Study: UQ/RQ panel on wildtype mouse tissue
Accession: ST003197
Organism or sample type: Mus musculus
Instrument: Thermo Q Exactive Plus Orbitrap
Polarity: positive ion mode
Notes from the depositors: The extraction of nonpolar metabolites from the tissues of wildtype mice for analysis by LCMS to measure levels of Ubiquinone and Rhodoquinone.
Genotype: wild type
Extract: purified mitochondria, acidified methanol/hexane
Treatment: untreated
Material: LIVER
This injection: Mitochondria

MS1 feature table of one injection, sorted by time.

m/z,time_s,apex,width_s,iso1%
912.556,13,2.3e4,2,-
813.674,14,1.9e4,2,-
908.499,14,1.7e4,2,-
880.582,14,1.8e4,2,-
862.543,14,2.2e4,6,-
813.675,15,2.2e4,1,-
856.598,16,2.0e4,1,-
907.593,16,3.8e4,2,-
881.495,17,2.3e4,2,-
880.604,17,2.0e4,2,-
856.573,17,2.1e4,5,-
748.578,17,2.2e4,7,-
856.596,18,2.4e4,1,-
822.608,18,2.8e4,1,-
730.553,18,2.5e4,6,-
907.593,19,3.7e4,1,-
866.511,19,1.7e4,3,-
861.527,19,3.3e4,2,-
759.215,19,2.2e4,15,-
874.515,19,1.8e4,3,-
880.606,19,2.3e4,2,-
881.511,20,1.7e4,3,-
748.569,20,2.4e4,1,-
907.595,21,4.1e4,2,-
874.507,21,2.0e4,4,-
832.255,21,2.0e4,1,-
862.538,22,2.2e4,5,-
881.494,22,1.9e4,2,-
907.622,23,4.4e4,4,-
907.591,23,3.9e4,2,-
880.605,23,2.1e4,3,-
623.495,23,1.9e4,1,-
822.587,23,1.9e4,1,-
854.569,24,2.5e4,2,-
758.272,24,2.0e4,1,-
620.448,24,1.7e4,1,-
907.593,25,3.8e4,1,-
881.496,25,1.9e4,1,-
673.421,25,1.8e4,3,-
861.521,26,3.2e4,9,-
832.248,26,2.0e4,4,-
874.520,26,1.8e4,4,-
866.495,26,1.7e4,3,-
738.441,26,3.2e4,2,43
694.923,26,3.8e4,4,-
628.883,27,4.5e4,4,-
716.428,27,3.3e4,2,100
738.952,27,2.7e4,4,-
607.375,27,2.4e4,3,-
908.518,27,2.0e4,3,-
760.960,27,2.6e4,5,-
943.490,27,1.7e4,2,-
850.549,27,1.7e4,1,-
643.402,27,1.8e4,4,-
695.424,27,2.2e4,4,-
929.574,27,1.9e4,2,-
913.568,27,1.8e4,10,-
848.524,28,1.7e4,1,-
870.542,28,1.9e4,5,-
840.550,28,4.5e4,3,62
748.578,28,3.9e4,5,-
738.450,28,2.8e4,2,-
930.595,28,1.9e4,3,-
930.780,28,1.8e4,5,-
891.578,28,1.8e4,3,-
730.551,28,5.5e4,4,37
860.627,28,2.7e4,3,-
900.742,28,3.6e4,4,70
722.504,28,3.1e4,4,49
758.343,28,2.8e4,3,-
644.497,28,2.3e4,3,-
702.537,28,2.2e4,3,-
726.542,28,2.1e4,3,59
692.521,28,2.0e4,3,63
728.560,28,1.8e4,3,-
815.548,29,5.2e4,5,53
902.756,29,4.8e4,2,45
758.276,29,3.9e4,6,40
620.442,29,3.9e4,4,-
758.855,29,3.3e4,7,-
928.582,29,3.1e4,5,-
776.563,29,2.9e4,4,-
824.624,29,2.9e4,2,-
758.798,29,2.7e4,7,-
886.761,29,2.6e4,4,-
931.532,29,2.2e4,2,-
610.625,29,2.0e4,2,-
782.272,29,2.0e4,2,-
687.429,29,1.9e4,3,-
704.527,29,1.6e4,3,-
765.180,29,1.6e4,3,-
954.788,29,4.5e4,3,63
872.715,29,3.9e4,3,61
736.571,29,2.2e4,5,-
779.551,29,2.1e4,4,-
642.520,29,2.1e4,3,34
688.521,29,2.0e4,3,-
753.553,29,1.9e4,5,-
752.559,29,4.9e4,4,-
634.454,29,3.7e4,3,-
720.554,29,3.2e4,4,-
775.603,29,3.1e4,4,-
800.612,29,2.3e4,3,-
616.462,29,1.9e4,2,-
614.486,29,1.8e4,2,-
901.558,29,1.7e4,1,-
834.251,29,1.7e4,4,-
641.365,29,1.6e4,1,-
907.618,29,5.7e4,7,-
818.581,29,5.3e4,4,58
653.428,29,5.0e4,1,-
692.407,29,4.6e4,1,-
678.478,29,3.8e4,3,-
680.490,29,3.4e4,5,-
860.519,29,3.3e4,3,-
736.434,29,2.9e4,2,41
880.602,29,2.7e4,6,-
672.525,29,2.3e4,2,-
709.508,29,2.2e4,8,-
844.536,29,2.2e4,5,-
649.515,29,1.7e4,2,-
846.612,29,1.6e4,2,-
604.353,29,5.7e4,1,29
648.378,29,5.5e4,1,34
777.560,29,1.8e4,3,-
852.556,29,1.7e4,5,-
813.676,29,3.6e4,3,69
623.504,29,3.5e4,6,-
863.561,29,2.8e4,9,73
879.574,29,1.9e4,21,-
900.544,29,1.8e4,5,-
874.513,29,1.7e4,2,-
881.518,29,1.6e4,3,-
861.523,30,3.3e4,3,-
912.569,30,2.9e4,11,-
884.518,30,2.5e4,14,-
846.623,30,1.7e4,1,-
882.498,30,3.0e4,4,-
862.539,30,2.7e4,6,-
931.516,30,2.7e4,1,-
604.357,30,1.7e4,1,-
832.241,30,1.7e4,2,-
840.561,30,2.0e4,3,-
603.205,31,3.6e4,2,31
851.163,31,2.0e4,1,-
845.137,31,2.0e4,1,-
742.277,31,1.8e4,1,-
793.207,31,5.8e4,1,38
761.282,31,5.3e4,1,-
792.228,31,3.9e4,1,-
782.277,31,3.6e4,1,61
773.219,31,3.2e4,1,-
953.401,31,2.7e4,1,-
636.328,31,2.4e4,1,54
991.351,31,2.2e4,1,-
807.171,31,1.8e4,1,-
980.635,31,1.7e4,1,-
813.191,31,3.8e4,1,-
827.181,31,3.5e4,1,-
829.174,31,2.5e4,1,-
736.260,31,1.9e4,1,-
757.248,31,1.9e4,1,-
931.533,31,1.6e4,1,-
849.160,31,2.6e4,1,-
797.215,31,5.2e4,2,38
611.065,31,2.0e4,2,-
871.145,31,1.7e4,1,-
803.231,32,3.0e4,2,-
857.579,32,1.8e4,2,-
822.582,32,2.0e4,1,-
860.504,32,3.1e4,3,-
912.556,32,1.8e4,3,-
758.216,33,2.6e4,2,-
759.216,36,2.4e4,21,-
957.526,36,2.2e4,42,-
881.498,36,1.8e4,2,-
822.603,37,1.7e4,1,-
907.592,37,3.4e4,3,-
912.562,38,2.5e4,5,57
854.573,38,2.4e4,3,-
709.512,38,2.4e4,5,-
874.512,38,2.3e4,4,-
724.528,38,2.2e4,3,-
620.437,38,2.2e4,5,36
927.517,38,2.0e4,5,-
862.540,38,2.3e4,19,-
754.542,38,4.2e4,40,-
741.527,39,3.1e4,12,-
881.496,39,1.9e4,1,-
757.561,39,2.7e4,51,-
929.776,39,2.2e4,40,-
822.609,39,2.8e4,5,-
620.351,39,2.7e4,2,-
912.570,39,2.0e4,3,-
844.532,39,1.9e4,1,-
928.773,39,3.7e4,37,-
750.542,39,2.8e4,28,-
773.588,40,4.7e4,17,-
883.518,40,2.1e4,16,-
943.489,40,2.5e4,9,-
776.565,40,1.6e4,10,-
774.600,40,4.7e4,17,-
765.524,40,4.1e4,39,-
621.296,40,2.3e4,2,-
927.525,40,1.8e4,1,-
616.464,40,2.9e4,2,37
752.555,40,2.5e4,14,-
789.632,40,2.9e4,7,-
854.579,41,2.1e4,3,-
748.579,41,1.9e4,4,-
730.552,41,3.0e4,9,-
717.529,41,2.6e4,29,-
655.566,41,2.1e4,45,-
855.567,41,1.6e4,10,-
674.504,41,1.7e4,2,-
758.275,41,2.3e4,5,-
755.549,42,2.3e4,7,-
798.606,42,3.2e4,6,-
861.524,42,2.9e4,11,-
724.528,42,2.1e4,2,51
908.511,42,1.6e4,2,-
882.492,42,2.3e4,10,-
805.559,42,4.8e4,40,-
831.567,42,2.3e4,7,-
778.550,42,2.2e4,10,-
931.519,43,3.2e4,39,54
831.575,43,2.7e4,12,-
819.579,43,2.2e4,10,-
822.582,43,1.8e4,1,-
908.529,43,1.8e4,1,-
879.576,43,1.8e4,6,-
932.533,43,1.7e4,1,-
912.563,43,3.1e4,8,47
933.540,43,1.7e4,14,-
644.498,43,1.6e4,7,-
877.562,43,4.0e4,25,-
822.605,43,2.0e4,1,-
874.525,43,1.6e4,2,-
878.579,44,4.2e4,42,-
852.554,44,1.9e4,10,-
929.567,44,1.8e4,2,-
880.604,44,3.1e4,11,-
928.579,44,2.5e4,13,-
930.597,44,1.6e4,4,-
890.591,44,4.4e4,121,-
903.590,44,4.9e4,28,-
758.213,44,3.0e4,212,-
886.557,44,2.7e4,2,-
872.713,44,1.6e4,23,-
631.558,44,2.6e4,22,-
908.602,44,1.7e4,2,-
822.582,44,2.3e4,1,-
854.577,45,2.7e4,9,-
758.273,45,2.4e4,1,-
926.517,45,4.0e4,39,-
736.571,45,1.9e4,8,-
850.549,45,1.8e4,2,-
862.535,45,1.7e4,1,-
822.567,45,2.2e4,2,-
832.253,45,2.1e4,2,-
932.500,45,2.0e4,2,-
848.554,45,2.7e4,3,-
833.439,45,2.7e4,3,-
881.491,45,2.0e4,1,-
844.535,46,2.4e4,54,64
799.542,46,2.1e4,2,-
856.594,46,2.8e4,7,-
829.555,46,2.4e4,42,-
874.514,46,2.3e4,8,-
900.747,46,1.8e4,37,-
709.511,47,2.2e4,8,-
730.551,47,3.0e4,8,-
815.547,47,4.1e4,75,-
822.582,48,1.9e4,2,-
861.517,48,2.4e4,2,-
884.520,48,2.0e4,11,-
755.547,48,2.0e4,14,-
880.604,48,2.7e4,7,-
834.241,49,1.7e4,72,-
882.503,49,2.1e4,4,86
775.598,49,2.1e4,8,-
886.546,49,3.5e4,5,-
874.515,49,1.8e4,2,-
832.248,50,2.1e4,4,-
928.580,50,1.9e4,3,-
882.500,50,2.0e4,1,-
758.797,50,1.9e4,13,-
881.500,50,1.8e4,1,-
912.567,50,2.4e4,3,-
816.548,50,1.7e4,14,-
852.558,50,1.7e4,2,-
863.563,51,2.4e4,22,-
854.576,51,2.4e4,2,-
862.547,51,1.7e4,2,-
840.558,52,4.6e4,6,53
882.495,52,2.3e4,6,-
822.583,52,1.9e4,2,-
832.248,53,2.0e4,5,-
816.551,53,1.7e4,1,-
822.610,53,2.2e4,2,-
874.511,53,2.0e4,8,-
798.606,53,3.4e4,100,-
789.452,53,3.1e4,1,-
824.606,53,1.7e4,3,-
619.520,53,1.6e4,2,-
884.521,54,2.1e4,9,-
883.515,54,2.0e4,5,-
856.569,54,1.8e4,2,-
748.579,55,2.2e4,6,-
902.571,55,5.6e4,2,-
881.493,55,1.7e4,1,-
822.611,55,2.6e4,1,-
789.622,55,2.5e4,3,-
773.484,55,1.9e4,1,-
741.527,55,2.6e4,25,-
880.582,55,2.1e4,4,-
789.637,55,2.7e4,3,-
822.588,55,2.2e4,3,-
886.550,56,3.3e4,22,-
752.544,56,2.6e4,2,-
854.577,57,3.2e4,22,62
665.465,57,5.7e4,3,26
882.493,57,2.5e4,4,-
832.247,57,2.2e4,5,-
928.579,57,2.2e4,17,-
856.594,57,2.3e4,6,-
831.573,57,2.3e4,3,-
880.584,57,1.9e4,1,-
822.613,58,2.5e4,2,-
883.520,58,1.8e4,3,-
860.502,58,4.1e4,40,-
730.555,58,2.6e4,17,-
861.525,58,2.9e4,2,-
652.537,58,4.6e4,88,-
789.634,58,3.0e4,7,-
752.556,58,2.2e4,1,-
778.555,59,2.2e4,18,-
822.586,59,1.8e4,1,-
907.620,60,4.3e4,7,-
748.573,60,1.8e4,7,-
881.492,60,1.6e4,1,-
912.563,61,2.6e4,14,-
852.534,61,1.6e4,8,-
900.555,61,1.6e4,1,-
722.503,61,2.8e4,7,66
843.529,61,1.6e4,18,-
863.565,62,2.1e4,2,-
758.797,62,1.8e4,12,-
880.604,62,2.5e4,7,-
822.586,62,2.4e4,3,49
816.547,62,1.9e4,12,-
709.521,62,1.7e4,1,-
748.568,62,1.7e4,4,-
678.477,63,3.6e4,5,40
882.490,63,1.8e4,1,-
862.537,63,2.2e4,18,-
826.548,63,1.8e4,2,-
856.569,63,2.1e4,5,-
832.248,64,2.2e4,5,-
752.556,64,2.5e4,8,-
874.502,64,2.0e4,4,-
844.542,64,1.9e4,2,-
863.560,64,2.0e4,1,-
635.459,65,1.8e4,6,-
928.758,65,2.9e4,1,-
882.501,65,2.2e4,10,-
750.540,65,2.0e4,26,-
634.454,65,3.6e4,6,-
748.570,65,1.7e4,2,-
874.520,65,1.9e4,1,65
852.521,65,1.8e4,1,-
709.512,66,2.3e4,5,-
819.577,67,3.5e4,44,-
874.498,67,2.0e4,1,-
748.580,67,1.8e4,2,-
874.514,67,2.0e4,2,59
880.604,68,2.3e4,4,-
816.548,68,1.8e4,10,-
822.587,68,2.0e4,5,-
883.517,68,1.8e4,3,-
841.552,68,1.7e4,44,-
601.515,68,4.0e4,1,-
886.544,68,3.1e4,1,-
758.343,68,1.7e4,2,-
861.524,68,3.1e4,10,-
903.592,69,3.3e4,41,-
752.561,69,2.4e4,2,-
863.571,69,2.3e4,6,-
778.555,69,1.8e4,9,-
789.634,69,3.2e4,9,-
852.530,70,1.6e4,5,-
842.524,70,3.0e4,43,-
831.573,70,2.5e4,19,-
822.588,70,2.0e4,9,-
832.247,70,1.9e4,4,-
748.578,70,1.8e4,3,-
752.551,70,1.8e4,2,-
877.561,71,3.0e4,12,-
702.537,71,2.5e4,7,56
874.503,71,2.3e4,2,56
